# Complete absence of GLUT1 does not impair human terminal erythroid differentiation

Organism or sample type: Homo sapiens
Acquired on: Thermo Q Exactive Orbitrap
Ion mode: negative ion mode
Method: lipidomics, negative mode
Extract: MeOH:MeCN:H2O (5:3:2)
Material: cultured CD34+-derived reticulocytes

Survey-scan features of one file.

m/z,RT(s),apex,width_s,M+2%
845.6084,216,8.3e4,6,-
703.5538,216,7.5e4,2,-
181.0976,216,3.6e4,43,-
141.0659,216,2.6e4,38,-
278.1841,216,2.5e4,18,-
787.5987,216,2.3e4,3,-
158.0814,216,2.3e4,50,-
806.6093,217,1.2e5,5,-
507.5150,217,6.7e4,4,-
818.5336,217,4.8e4,14,-
786.5074,217,3.3e4,7,-
238.9481,217,3.0e4,31,-
186.1574,217,2.5e4,7,-
679.5485,217,6.1e4,16,-
805.6178,217,3.0e4,11,-
747.7243,217,5.1e4,3,-
690.6061,217,4.2e4,3,-
939.6815,217,3.8e4,5,-
618.5823,217,3.3e4,2,-
849.5999,217,2.9e4,5,-
203.9996,217,2.9e4,33,-
922.5807,217,2.5e4,7,-
644.5986,218,1.8e5,3,-
816.5331,218,1.4e5,13,-
936.7076,218,1.0e5,3,-
654.5610,218,9.4e4,3,-
793.5318,218,3.7e4,9,-
437.4369,218,3.1e4,3,-
895.5085,218,3.0e4,4,-
421.1874,218,2.6e4,47,-
206.9741,218,2.0e4,3,-
730.6367,219,1.6e5,2,-
733.6114,219,1.3e5,3,-
877.6762,219,8.1e4,3,-
819.5514,219,1.1e5,14,-
717.7140,219,8.9e4,4,-
878.6788,219,7.9e4,3,-
808.6242,219,5.7e4,4,-
900.7266,219,3.8e4,5,-
902.6934,219,3.4e4,6,-
